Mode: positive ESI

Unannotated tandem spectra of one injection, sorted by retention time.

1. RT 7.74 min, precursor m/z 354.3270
<mz>61.0140 71.0340 73.0509 75.0286 77.0080 81.0753 85.0505 86.0489 95.0334 97.0502 98.0491 99.0653 100.0675 101.0449 102.0408 109.0508 111.0641 113.0818</mz>
<height>210 85 76 365 159 80 409 90 81 550 89 999 114 403 85 72 312 602</height>

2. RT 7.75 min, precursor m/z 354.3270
<mz>61.0132 75.0286 77.0089 83.0892 85.0487 95.0329 95.0896 97.0495 98.0525 99.0650 100.0667 101.0438 102.0433 109.0547 111.0657 113.0822 114.0852 127.0999</mz>
<height>288 390 212 66 539 158 128 696 137 999 97 537 80 97 304 570 124 67</height>

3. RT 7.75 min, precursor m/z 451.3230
<mz>120.9777 137.0664 142.0509 150.1214 167.9996 215.1254 236.0705 250.9828 252.9632 254.9787 268.9967 291.0034 293.9756 304.0112 390.1188 391.1168 392.0974 392.1218</mz>
<height>81 68 54 61 77 85 31 115 35 49 47 41 46 46 999 112 46 46</height>

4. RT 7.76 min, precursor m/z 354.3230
<mz>61.0144 75.0294 77.0099 81.0711 82.0751 85.0497 89.0458 95.0355 95.0895 97.0501 97.1021 99.0649 100.0685 101.0451 111.0662 112.0659 113.0822 338.1596</mz>
<height>257 352 206 164 83 938 86 150 109 456 97 999 155 472 258 125 493 82</height>

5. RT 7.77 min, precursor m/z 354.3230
<mz>61.0133 67.0583 71.0352 75.0283 77.0076 77.0376 81.0722 85.0505 95.0335 97.0502 97.1033 99.0659 100.0662 101.0450 109.0526 111.0653 113.0811 141.1081</mz>
<height>271 59 60 285 138 98 100 762 112 809 178 999 73 349 101 253 516 64</height>

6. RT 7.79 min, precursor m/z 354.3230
<mz>59.0359 61.0132 71.0344 75.0295 77.0095 81.0714 85.0507 86.0503 95.0354 97.0492 99.0652 100.0685 101.0448 101.0653 111.0654 113.0816 115.0602 127.0988</mz>
<height>86 121 71 437 129 89 778 125 167 777 999 98 568 68 343 647 81 175</height>

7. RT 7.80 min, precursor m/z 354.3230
<mz>61.0136 75.0286 77.0081 81.0741 83.0884 85.0501 87.0293 89.0439 95.0355 97.0497 99.0655 100.0694 101.0450 102.0460 109.0519 111.0641 113.0811 127.1000</mz>
<height>205 262 121 51 68 435 52 75 175 707 999 74 401 81 76 200 374 63</height>

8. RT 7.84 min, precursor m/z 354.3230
<mz>61.0142 75.0287 77.0088 85.0502 89.0446 95.0339 97.0501 99.0656 100.0676 101.0442 101.0588 102.0465 111.0671 111.1204 113.0807 114.0841 133.0961 322.1896</mz>
<height>252 327 253 520 174 81 534 999 120 420 87 95 221 96 456 85 68 70</height>

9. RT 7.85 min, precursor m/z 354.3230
<mz>61.0153 71.0341 73.0497 75.0289 77.0092 85.0497 95.0355 95.0885 97.0505 99.0656 101.0461 102.0449 103.0610 111.0648 112.0670 113.0843 127.0971 129.0824</mz>
<height>107 50 59 221 168 537 81 46 437 999 295 50 56 162 64 433 48 45</height>

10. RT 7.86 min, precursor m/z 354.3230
<mz>61.0129 71.0366 73.0510 75.0299 76.0279 77.0087 83.0919 85.0503 86.0504 95.0341 95.0881 97.0493 97.1039 99.0653 100.0646 101.0449 111.0652 113.0814</mz>
<height>236 71 64 325 63 153 62 511 61 116 71 685 90 999 70 319 156 475</height>

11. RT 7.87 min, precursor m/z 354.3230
<mz>61.0127 75.0301 77.0093 83.0352 83.0846 85.0503 87.0452 89.0428 95.0363 95.0898 97.0503 97.1053 99.0659 100.0683 101.0439 109.0451 111.0658 113.0805</mz>
<height>247 384 226 74 103 584 80 74 88 130 541 68 999 117 397 69 185 447</height>

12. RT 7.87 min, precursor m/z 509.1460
<mz>250.9444 251.9525 252.9596 291.9713 292.9787 293.9835 294.9797 305.9870 306.9926 307.9855 320.0020 334.0182 348.0339 390.0810 391.0843 392.0787 445.1242</mz>
<height>20 23 51 85 227 95 27 250 34 25 61 152 109 999 228 132 49</height>

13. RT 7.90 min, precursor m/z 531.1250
<mz>70.0975 111.0893 133.1055 172.1105 245.1398 348.8240 386.0765 386.1052 420.1420 430.0749 430.1187 431.0828 432.0703 437.3241 469.1234 470.1256 471.1254 474.1297</mz>
<height>34 28 45 36 42 30 53 31 37 999 40 204 133 47 604 171 68 30</height>

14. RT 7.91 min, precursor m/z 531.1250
<mz>95.0891 133.0967 133.1114 168.8607 198.0016 251.1056 346.0699 376.0637 386.0827 392.0951 430.0739 431.0775 432.0887 433.1460 443.0996 469.1227 470.1258 471.1185</mz>
<height>26 65 27 29 41 52 38 44 33 28 999 258 32 32 32 512 85 61</height>

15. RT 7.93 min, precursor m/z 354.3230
<mz>61.0132 73.0528 75.0297 77.0074 83.0354 85.0490 87.0272 90.0578 95.0350 95.0909 97.0496 98.0537 99.0656 100.0698 101.0434 109.0517 111.0667 113.0804</mz>
<height>188 47 228 157 64 510 104 106 92 75 696 47 999 91 404 48 202 330</height>

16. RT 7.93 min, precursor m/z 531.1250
<mz>87.0451 105.0732 123.0831 133.1044 149.0986 215.1077 386.0895 430.0753 431.0742 431.0974 432.0742 432.0992 469.1236 470.1266 471.1198 472.2144 490.1052 531.1217</mz>
<height>81 68 40 130 95 67 86 999 169 43 109 34 568 81 62 88 41 88</height>

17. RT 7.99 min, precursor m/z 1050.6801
<mz>86.0996 199.1842 201.1277 227.1800 229.1230 245.1875 296.2018 328.1934 338.2345 342.2085 366.2335 367.2364 395.2733 433.3163 441.2767 461.3087 479.3181 685.4611</mz>
<height>201 313 255 448 157 207 135 252 389 228 999 200 131 161 430 168 668 304</height>

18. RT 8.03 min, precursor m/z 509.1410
<mz>250.9438 252.9592 291.9722 292.9789 293.9838 305.9880 306.9891 320.0045 334.0168 348.0347 390.0827 391.0843 392.0800 445.1255</mz>
<height>26 47 59 187 70 185 21 60 126 109 999 199 120 47</height>

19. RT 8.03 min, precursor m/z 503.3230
<mz>84.0472 86.0982 200.0181 232.9189 248.1620 292.0053 365.2205 390.1095 392.0897 419.1146 441.3290 442.3242 458.1303 459.3221 460.3442 485.3047 486.3114 503.3216</mz>
<height>118 138 63 59 84 77 59 63 56 122 176 151 84 104 75 77 125 999</height>

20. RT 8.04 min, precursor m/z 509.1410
<mz>251.9516 252.9573 291.9718 292.9794 293.9836 294.9796 305.9880 306.9939 307.9826 320.0055 334.0199 348.0341 349.0420 390.0827 391.0863 392.0811 445.1268</mz>
<height>21 40 68 137 72 41 180 28 20 52 119 116 23 999 134 90 58</height>

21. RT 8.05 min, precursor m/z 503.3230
<mz>86.1009 105.0696 134.1057 213.1644 266.1159 279.0036 291.1214 345.9080 376.0724 389.2483 415.2773 441.3257 442.1341 458.1395 459.3276 462.1705 485.3135 503.3216</mz>
<height>317 122 132 141 143 153 132 138 155 145 216 267 202 151 395 180 470 999</height>

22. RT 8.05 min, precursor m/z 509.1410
<mz>252.9615 291.9731 292.9793 293.9838 294.9823 305.9872 306.9897 320.0032 334.0193 348.0364 390.0826 391.0844 392.0823 408.0912 445.1239</mz>
<height>49 40 157 82 26 152 32 37 112 88 999 140 114 23 34</height>

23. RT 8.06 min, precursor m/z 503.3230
<mz>139.0505 144.0856 176.1102 185.1609 200.0695 212.2039 219.9476 253.2045 370.0227 376.1735 389.2515 390.2535 440.1304 441.3083 442.3139 459.3171 460.3386 485.3082</mz>
<height>214 162 158 165 196 158 224 307 193 282 158 269 165 375 217 265 176 999</height>

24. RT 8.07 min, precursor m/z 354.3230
<mz>61.0131 75.0281 77.0089 79.0549 81.0782 83.0876 85.0504 90.0574 95.0351 95.0909 97.0497 97.1029 99.0645 100.0693 101.0449 101.0630 111.0654 113.0804</mz>
<height>245 307 116 73 55 138 637 92 60 70 720 70 999 81 362 70 135 494</height>

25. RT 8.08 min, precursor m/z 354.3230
<mz>61.0144 71.0338 73.0502 75.0285 77.0080 83.0894 85.0493 86.0502 90.0568 95.0344 97.0499 98.0483 99.0652 100.0662 101.0438 109.0490 111.0661 113.0800</mz>
<height>304 76 71 373 220 94 659 79 86 264 904 74 999 71 417 116 170 560</height>

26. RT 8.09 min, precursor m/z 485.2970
<mz>91.0573 92.0610 104.0653 105.0728 133.1045 134.1085 147.0848</mz>
<height>652 42 36 120 999 90 36</height>

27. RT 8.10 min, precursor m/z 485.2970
<mz>91.0573 92.0607 104.0657 105.0728 133.1047 134.1077 147.0842</mz>
<height>644 41 33 153 999 98 29</height>

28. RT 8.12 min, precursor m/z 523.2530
<mz>81.0711 84.0466 86.0969 133.1064 136.0755 171.1085 185.1702 192.1395 199.1779 223.0243 239.1093 305.9812 327.2555 377.2781 390.0815 392.0988 406.1227 436.1011</mz>
<height>942 999 828 528 352 719 274 300 368 300 295 310 326 326 399 305 280 476</height>

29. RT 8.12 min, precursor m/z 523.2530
<mz>81.0729 86.0993 100.0442 107.0842 121.0867 132.1071 136.0665 145.1075 153.0684 165.0539 199.1821 244.1231 252.9738 366.2395 390.0766 392.1076 394.1264 507.2741</mz>
<height>265 999 273 261 211 296 215 442 211 223 834 234 319 338 641 250 270 388</height>

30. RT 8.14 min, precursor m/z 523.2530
<mz>84.0469 86.1013 95.0893 109.1049 119.0865 144.0963 148.1331 149.1385 157.1066 199.1866 210.0999 215.1464 243.1283 292.2271 344.1275 390.0830 416.3107 438.2829</mz>
<height>299 999 698 235 201 174 325 178 197 250 220 262 711 185 182 356 170 216</height>

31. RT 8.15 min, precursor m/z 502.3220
<mz>79.0562 81.0724 85.0310 85.0674 91.0573 93.0730 105.0728 111.0491 111.0838 117.0722 125.0981 127.0768 133.1047 134.1091 149.0998 150.1020 153.0961 171.1078</mz>
<height>48 45 47 42 310 44 83 36 97 29 31 88 999 72 482 32 119 77</height>

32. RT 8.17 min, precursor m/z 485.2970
<mz>91.0574 92.0607 104.0650 105.0729 133.1048 133.1358 134.1080 147.0844</mz>
<height>673 45 53 172 999 37 114 40</height>

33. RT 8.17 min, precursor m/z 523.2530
<mz>84.0458 86.1001 89.0610 102.0588 132.1028 141.1044 181.0979 201.1307 213.1599 229.1243 237.1834 242.1447 334.0148 338.2344 389.1096 392.1145 434.1166 435.1085</mz>
<height>347 999 204 261 160 184 377 305 201 162 173 209 212 154 451 237 220 173</height>

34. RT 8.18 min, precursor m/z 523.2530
<mz>72.0914 84.0457 86.0993 87.1062 95.0890 102.0519 109.1033 154.1577 183.1188 201.1384 209.2031 211.1137 215.1060 227.1782 237.1888 347.0728 390.0861 465.3382</mz>
<height>308 276 999 165 195 155 220 193 185 255 155 268 240 235 220 155 328 263</height>

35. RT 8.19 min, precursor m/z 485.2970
<mz>91.0574 92.0610 104.0648 105.0730 133.1047 133.1357 134.1081 147.0838</mz>
<height>674 41 48 158 999 26 101 40</height>

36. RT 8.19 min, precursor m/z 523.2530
<mz>84.0476 86.1004 95.0896 136.1149 151.1550 170.1092 199.1831 201.1234 237.2012 252.9972 253.2313 254.2090 293.9963 305.9860 307.0010 310.2137 392.0929 462.1417</mz>
<height>333 999 333 248 217 204 431 292 204 187 265 251 347 581 190 221 391 207</height>

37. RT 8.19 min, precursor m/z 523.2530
<mz>84.0423 86.0991 89.0638 102.0584 132.1043 156.1476 185.1637 199.1840 201.1302 213.1629 227.1833 287.1766 293.0008 293.9848 297.1893 328.1872 388.1073 390.0827</mz>
<height>149 999 137 209 138 137 203 398 502 117 330 254 176 117 150 197 142 447</height>

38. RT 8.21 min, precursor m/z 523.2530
<mz>84.0477 86.0996 95.0910 132.1080 154.1608 157.1028 201.1293 237.1946 260.1634 292.9805 305.9830 366.2328 369.9177 377.0669 386.7762 390.0845 406.1241 407.2858</mz>
<height>243 999 284 138 255 144 360 461 171 210 343 179 138 208 183 413 267 187</height>

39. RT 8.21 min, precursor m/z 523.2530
<mz>84.0468 86.1003 89.0608 95.0916 102.0599 138.0955 151.1473 170.0125 178.1111 183.1198 199.1728 201.1280 229.1186 328.1833 329.1967 346.0377 366.2291 390.0752</mz>
<height>221 999 470 492 213 162 148 172 325 187 300 352 177 242 189 148 238 371</height>

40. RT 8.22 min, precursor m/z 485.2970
<mz>91.0573 92.0609 104.0648 105.0727 133.1046 134.1084 147.0846</mz>
<height>648 34 39 110 999 95 24</height>

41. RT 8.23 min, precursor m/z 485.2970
<mz>91.0570 92.0606 104.0649 105.0721 133.1047 134.1078 147.0833</mz>
<height>686 32 42 150 999 98 31</height>

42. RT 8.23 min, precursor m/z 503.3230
<mz>85.0326 91.0568 105.0724 107.0880 111.0852 133.1040 149.1005 171.1039 231.2746 305.9660 388.1025 389.2520 390.2521 441.3155 442.3192 459.3320 485.3076 503.3182</mz>
<height>67 283 59 71 71 565 272 86 63 67 58 312 60 194 125 189 147 999</height>

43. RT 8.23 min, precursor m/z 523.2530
<mz>86.0993 89.0611 95.0898 102.0562 109.0687 183.1155 185.1646 192.1447 197.1349 199.1833 201.1290 220.9901 251.1115 292.9845 325.1060 335.0221 390.0821 392.0865</mz>
<height>455 181 187 318 160 145 187 195 189 205 234 171 168 321 155 150 999 168</height>

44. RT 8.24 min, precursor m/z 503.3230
<mz>79.0577 91.0568 105.0747 133.1058 134.1041 149.1006 358.0194 388.0946 389.2509 390.1169 390.2563 441.3159 442.3172 459.3271 460.3311 485.3142 486.3104 503.3192</mz>
<height>54 381 100 362 67 284 53 71 422 73 139 351 79 157 84 155 77 999</height>

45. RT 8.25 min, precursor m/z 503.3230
<mz>91.0587 107.0878 109.0676 133.1053 134.1052 149.1012 171.1021 309.1910 389.2539 390.2570 441.3192 442.3190 446.1079 459.3333 460.3460 485.3100 486.3005 503.3192</mz>
<height>146 38 59 308 71 135 47 86 559 100 268 40 47 148 85 166 40 999</height>

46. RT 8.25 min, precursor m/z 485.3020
<mz>91.0575 92.0616 104.0650 105.0730 133.1046 134.1077 147.0838 149.0991 416.0596</mz>
<height>550 40 38 129 999 84 40 27 27</height>

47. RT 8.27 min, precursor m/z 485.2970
<mz>91.0573 92.0595 104.0648 105.0722 133.1046 134.1074 147.0838 149.1002</mz>
<height>579 34 33 144 999 79 45 22</height>

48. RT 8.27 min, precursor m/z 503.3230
<mz>77.0429 91.0569 133.1041 149.0993 160.0852 279.0867 309.1932 376.0554 389.2509 390.2540 441.3179 442.3252 459.3321 460.3237 484.1306 485.3120 486.3174 503.3214</mz>
<height>109 315 353 198 78 80 87 89 596 131 205 136 303 122 104 175 70 999</height>

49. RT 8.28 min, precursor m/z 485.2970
<mz>91.0575 103.0566 104.0654 105.0712 133.1046 134.1077 147.0886</mz>
<height>597 21 31 133 999 65 22</height>

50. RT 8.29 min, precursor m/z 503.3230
<mz>91.0590 105.0749 127.0768 133.1040 149.1198 150.1043 182.9115 187.1428 238.9881 376.0612 389.2488 390.1124 418.0636 441.3214 442.3216 459.3309 485.3203 503.3214</mz>
<height>322 138 159 660 87 89 94 115 102 180 502 135 89 135 113 228 126 999</height>

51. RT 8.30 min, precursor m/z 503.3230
<mz>91.0571 105.0708 106.0795 109.0662 111.0852 119.0876 133.1050 134.1108 149.0985 211.1140 252.9596 293.9857 389.2479 441.3161 442.3431 459.3182 485.3175 503.3168</mz>
<height>326 148 104 181 137 110 798 116 555 110 134 139 501 431 119 299 190 999</height>

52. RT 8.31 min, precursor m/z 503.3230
<mz>69.0696 91.0577 95.0896 111.0758 133.1038 147.0826 149.1009 153.0976 305.9945 321.0537 376.0782 389.2526 424.5052 434.0956 441.3230 442.3429 459.3351 503.3188</mz>
<height>132 926 166 121 727 125 332 132 153 220 164 414 151 130 259 155 242 999</height>

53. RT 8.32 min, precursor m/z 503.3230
<mz>91.0576 105.0744 111.0780 133.1046 134.1068 147.0803 255.1633 306.0122 367.3123 376.2994 377.2915 389.2549 416.0796 441.3150 459.3177 486.1481 487.3483 503.3226</mz>
<height>583 343 197 948 292 128 128 132 148 146 190 340 130 345 155 124 195 999</height>

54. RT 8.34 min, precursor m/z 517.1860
<mz>86.0994 364.1031 388.1027 389.0981 390.0872 391.0880 405.1308 406.1219 407.1265 431.1043 454.1478 457.1572 471.1433 472.1483 473.1339 499.1732 500.1733 517.1819</mz>
<height>69 275 109 219 177 70 263 187 95 119 70 182 999 222 110 224 73 501</height>

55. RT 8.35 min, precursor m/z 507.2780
<mz>149.0977 169.9711 170.9588 252.9601 253.0351 267.9723 292.9807 293.9865 305.9864 319.9891 334.0165 359.1837 376.0633 390.0833 391.0777 408.0965 445.1271 507.2762</mz>
<height>12 9 9 13 10 8 27 12 15 13 11 15 8 124 15 8 14 999</height>

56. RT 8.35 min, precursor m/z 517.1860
<mz>364.1031 365.1072 388.1014 389.0987 390.0852 390.1161 405.1293 406.1192 431.1145 454.1530 457.1609 459.1412 471.1434 472.1450 473.1403 499.1724 500.1689 517.1833</mz>
<height>291 85 83 169 126 95 252 134 114 82 228 74 999 229 152 227 68 447</height>

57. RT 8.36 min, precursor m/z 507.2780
<mz>156.1041 241.1422 291.1590 291.9722 292.9821 305.9898 307.1851 320.0030 334.0186 348.0395 359.1826 360.1867 375.0907 390.0837 391.0825 445.0963 464.1747 507.2785</mz>
<height>12 13 13 16 38 25 12 26 30 20 19 13 25 176 35 13 13 999</height>

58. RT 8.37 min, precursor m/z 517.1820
<mz>364.1036 366.1042 388.1017 389.0971 390.0847 391.0905 405.1310 406.1371 431.1203 457.1605 458.1581 459.1431 471.1429 472.1422 473.1372 481.1589 499.1721 517.1810</mz>
<height>305 57 93 202 144 64 297 74 129 224 76 119 999 174 137 59 175 619</height>

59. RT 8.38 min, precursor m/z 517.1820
<mz>292.9744 311.1346 364.1020 365.1044 388.1026 389.0938 390.0872 390.1129 405.1304 406.1189 431.1124 454.1447 457.1637 471.1425 472.1408 473.1371 499.1726 517.1843</mz>
<height>131 79 298 85 111 230 369 119 350 222 161 126 340 999 306 121 269 426</height>

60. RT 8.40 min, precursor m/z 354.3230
<mz>61.0126 67.0578 75.0290 77.0089 83.0875 85.0488 95.0336 95.0890 97.0503 97.1048 98.0528 99.0655 100.0690 101.0443 109.1026 111.0668 113.0813 127.0913</mz>
<height>232 77 384 179 67 468 83 64 520 71 96 999 62 360 68 269 395 73</height>
